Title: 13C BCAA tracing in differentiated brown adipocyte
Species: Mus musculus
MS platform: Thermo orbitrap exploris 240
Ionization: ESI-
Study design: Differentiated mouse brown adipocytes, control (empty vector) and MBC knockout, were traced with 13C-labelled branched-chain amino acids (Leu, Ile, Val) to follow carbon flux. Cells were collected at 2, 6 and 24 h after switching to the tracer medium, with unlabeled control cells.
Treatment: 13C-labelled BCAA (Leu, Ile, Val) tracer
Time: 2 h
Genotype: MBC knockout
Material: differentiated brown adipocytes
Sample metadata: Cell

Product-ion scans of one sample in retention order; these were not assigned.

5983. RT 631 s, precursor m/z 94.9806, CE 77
VERY STRONG: 76.9701; 94.9806
WEAK: 75.9622

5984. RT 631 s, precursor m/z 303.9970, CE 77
VERY STRONG: 61.9884
WEAK: 51.0534; 95.0501; 301.9812

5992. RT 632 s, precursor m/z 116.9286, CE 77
VERY STRONG: 116.9286
STRONG: 99.9258
WEAK: 42.9997; 100.9259

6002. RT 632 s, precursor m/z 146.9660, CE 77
VERY STRONG: 61.9884
WEAK: 45.9935

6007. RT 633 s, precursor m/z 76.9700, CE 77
VERY STRONG: 76.9701
MEDIUM: 59.9673

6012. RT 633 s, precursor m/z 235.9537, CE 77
VERY STRONG: 61.9883; 121.0409
MEDIUM: 64.9601; 65.9988; 68.9472; 104.8521; 118.8921; 122.0249; 123.0328; 125.8521; 133.0322; 141.9480; 179.1190; 192.1154

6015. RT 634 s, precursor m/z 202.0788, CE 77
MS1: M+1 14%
VERY STRONG: 66.0099; 137.9408
STRONG: 49.0532; 96.9596; 115.9914; 175.0062; 184.0636

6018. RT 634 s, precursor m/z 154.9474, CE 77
VERY STRONG: 59.0139; 154.9474
STRONG: 76.9700
WEAK: 94.9806

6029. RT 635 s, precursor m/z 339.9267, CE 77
VERY STRONG: 61.9883
MEDIUM: 79.9574
WEAK: 183.0126; 275.9359

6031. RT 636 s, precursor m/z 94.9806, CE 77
VERY STRONG: 76.9701; 94.9806
WEAK: 75.9622

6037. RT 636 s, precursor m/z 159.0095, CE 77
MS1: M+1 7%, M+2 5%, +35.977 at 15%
VERY STRONG: 119.0171; 159.0094
STRONG: 76.9702; 116.9402
MEDIUM: 44.9264; 60.9752; 129.0560

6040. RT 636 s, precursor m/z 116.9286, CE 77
VERY STRONG: 116.9287
STRONG: 99.9259

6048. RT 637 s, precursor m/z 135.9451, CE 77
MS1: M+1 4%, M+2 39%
VERY STRONG: 109.9421; 135.9452

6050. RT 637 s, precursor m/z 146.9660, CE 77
VERY STRONG: 61.9884
WEAK: 45.9935

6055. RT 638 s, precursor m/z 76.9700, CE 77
VERY STRONG: 76.9701
MEDIUM: 59.9673

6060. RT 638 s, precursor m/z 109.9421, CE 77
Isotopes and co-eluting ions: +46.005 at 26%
VERY STRONG: 109.9421
MEDIUM: 41.9985
WEAK: 49.0630; 69.0196; 79.9574

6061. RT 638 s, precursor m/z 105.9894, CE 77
VERY STRONG: 59.9965
STRONG: 105.9895
WEAK: 40.0563; 47.4015; 70.5274; 70.5893; 88.5260; 89.8448

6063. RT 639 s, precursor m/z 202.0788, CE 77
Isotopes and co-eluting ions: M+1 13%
VERY STRONG: 137.9408
STRONG: 46.0673; 49.0105; 76.9704; 107.9189; 111.9331; 117.9292; 135.9452; 159.0099

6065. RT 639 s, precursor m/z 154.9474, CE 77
VERY STRONG: 59.0139; 154.9474
STRONG: 76.9701
WEAK: 85.0045; 94.9806

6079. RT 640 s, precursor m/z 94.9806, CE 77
VERY STRONG: 76.9701; 94.9806
WEAK: 75.9623

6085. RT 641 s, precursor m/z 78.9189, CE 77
VERY STRONG: 78.9189
WEAK: 43.0309; 43.2678; 49.4546; 51.4111; 55.5779; 57.2623; 60.0562; 61.9642; 63.9625; 68.9777; 70.4011; 71.2369; 73.0240

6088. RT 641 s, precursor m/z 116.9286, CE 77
VERY STRONG: 116.9286
STRONG: 99.9258

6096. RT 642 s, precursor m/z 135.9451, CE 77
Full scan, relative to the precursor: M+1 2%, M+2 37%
VERY STRONG: 109.9421; 135.9452

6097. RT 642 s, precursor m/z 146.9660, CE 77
VERY STRONG: 61.9884
WEAK: 45.9934

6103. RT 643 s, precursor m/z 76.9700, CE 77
VERY STRONG: 76.9701
MEDIUM: 59.9673

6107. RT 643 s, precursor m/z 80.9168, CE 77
VERY STRONG: 80.9169
WEAK: 41.4210; 46.0964; 54.4054; 55.8058; 65.9074; 74.8296

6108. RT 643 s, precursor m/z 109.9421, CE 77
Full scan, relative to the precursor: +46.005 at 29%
VERY STRONG: 109.9421
MEDIUM: 41.9985
WEAK: 74.9637

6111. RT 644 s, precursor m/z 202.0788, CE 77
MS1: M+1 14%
VERY STRONG: 137.9405
STRONG: 61.9946; 66.0099; 76.9700; 111.0458; 123.8885

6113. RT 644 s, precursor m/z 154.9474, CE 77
VERY STRONG: 59.0139; 154.9475
STRONG: 76.9701
WEAK: 94.9806

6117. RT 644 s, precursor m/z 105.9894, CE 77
VERY STRONG: 59.9966
STRONG: 105.9894
MEDIUM: 45.9935

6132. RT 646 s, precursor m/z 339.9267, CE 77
VERY STRONG: 61.9884
MEDIUM: 79.9574; 183.0125

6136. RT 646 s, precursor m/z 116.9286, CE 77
VERY STRONG: 116.9287
STRONG: 99.9258

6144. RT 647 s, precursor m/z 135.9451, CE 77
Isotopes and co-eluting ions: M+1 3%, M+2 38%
VERY STRONG: 109.9421; 135.9452

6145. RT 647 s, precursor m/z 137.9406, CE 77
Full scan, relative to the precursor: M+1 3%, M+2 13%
VERY STRONG: 111.9376; 137.9406

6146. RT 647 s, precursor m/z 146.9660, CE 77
VERY STRONG: 61.9883
WEAK: 45.9935

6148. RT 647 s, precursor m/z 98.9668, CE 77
VERY STRONG: 41.9986; 59.0139

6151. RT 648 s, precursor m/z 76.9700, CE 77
VERY STRONG: 76.9701
MEDIUM: 59.9673

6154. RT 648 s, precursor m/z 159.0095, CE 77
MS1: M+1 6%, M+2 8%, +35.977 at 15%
VERY STRONG: 119.0171; 159.0096
STRONG: 76.9702; 101.0067; 129.0560
MEDIUM: 60.9752; 68.9180; 114.9203; 145.0941

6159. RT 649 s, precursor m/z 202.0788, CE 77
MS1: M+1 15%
VERY STRONG: 137.9408
STRONG: 61.9884; 80.9605; 89.8964; 144.0154; 159.0091; 159.8058

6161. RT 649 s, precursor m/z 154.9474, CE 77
VERY STRONG: 59.0139; 154.9475
STRONG: 76.9701
MEDIUM: 94.9806
WEAK: 85.0044

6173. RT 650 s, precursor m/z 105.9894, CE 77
VERY STRONG: 59.9965
STRONG: 105.9895
WEAK: 41.1144; 46.8395; 52.8527; 62.6803; 84.3664

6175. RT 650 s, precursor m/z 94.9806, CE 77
VERY STRONG: 76.9701; 94.9806
WEAK: 75.9622

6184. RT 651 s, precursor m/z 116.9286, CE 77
VERY STRONG: 116.9286
STRONG: 99.9258
WEAK: 100.9260

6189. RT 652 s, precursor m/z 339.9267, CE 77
VERY STRONG: 61.9884
MEDIUM: 79.9574; 183.0123
WEAK: 257.9247

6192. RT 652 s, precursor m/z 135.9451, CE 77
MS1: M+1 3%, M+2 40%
VERY STRONG: 109.9421; 135.9452

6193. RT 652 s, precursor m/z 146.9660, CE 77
VERY STRONG: 61.9884
WEAK: 45.9935

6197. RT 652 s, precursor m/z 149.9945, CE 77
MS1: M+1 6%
VERY STRONG: 41.9986; 149.9948
STRONG: 78.9593; 106.0048; 132.9966
MEDIUM: 48.0486; 77.9590; 97.9885; 125.9609; 128.9883

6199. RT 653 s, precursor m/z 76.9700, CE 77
VERY STRONG: 76.9701
MEDIUM: 59.9673

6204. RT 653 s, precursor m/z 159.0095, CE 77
VERY STRONG: 119.0172; 159.0098
STRONG: 76.9702; 116.9401; 129.0560
MEDIUM: 42.9372; 57.9033; 70.0465; 86.0508; 135.9726

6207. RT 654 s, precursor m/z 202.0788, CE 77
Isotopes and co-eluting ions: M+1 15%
VERY STRONG: 137.9406
STRONG: 61.9885; 66.0098; 90.0588; 112.9190; 133.0798; 159.0094; 199.9090

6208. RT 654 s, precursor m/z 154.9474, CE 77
VERY STRONG: 59.0138; 154.9474
STRONG: 76.9701
WEAK: 94.9805

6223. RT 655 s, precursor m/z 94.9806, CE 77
VERY STRONG: 76.9701; 94.9806
WEAK: 75.9622

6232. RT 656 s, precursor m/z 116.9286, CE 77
VERY STRONG: 116.9286
STRONG: 99.9258

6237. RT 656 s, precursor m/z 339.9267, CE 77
VERY STRONG: 61.9883
MEDIUM: 79.9575; 183.0123

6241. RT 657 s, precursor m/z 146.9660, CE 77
VERY STRONG: 61.9884
WEAK: 45.9935

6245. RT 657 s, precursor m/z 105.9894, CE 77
VERY STRONG: 59.9966
STRONG: 105.9895
MEDIUM: 60.0722
WEAK: 83.8670

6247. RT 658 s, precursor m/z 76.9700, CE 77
VERY STRONG: 76.9701
MEDIUM: 59.9673

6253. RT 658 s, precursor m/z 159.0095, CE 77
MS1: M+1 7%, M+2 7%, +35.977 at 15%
VERY STRONG: 119.0170; 159.0097
STRONG: 76.9701; 129.0562
MEDIUM: 47.9068; 60.9752; 94.9805; 116.9400; 134.9730; 135.9728

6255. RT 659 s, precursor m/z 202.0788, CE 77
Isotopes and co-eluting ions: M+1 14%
VERY STRONG: 137.9408
STRONG: 64.0397; 97.1236; 109.0813; 127.0762

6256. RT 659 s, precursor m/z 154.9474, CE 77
VERY STRONG: 59.0139; 154.9475
STRONG: 76.9701
WEAK: 85.0043; 94.9807

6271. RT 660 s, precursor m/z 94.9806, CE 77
VERY STRONG: 76.9701; 94.9806
WEAK: 75.9622

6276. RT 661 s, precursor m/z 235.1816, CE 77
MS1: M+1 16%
VERY STRONG: 235.1816
STRONG: 121.0408
MEDIUM: 61.9883; 76.9700; 179.1190; 192.9036; 216.9104
WEAK: 61.9866; 73.0131; 146.0963; 154.9479; 156.9445; 178.9836; 216.9394; 218.8329

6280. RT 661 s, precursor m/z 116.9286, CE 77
VERY STRONG: 116.9287
STRONG: 99.9258
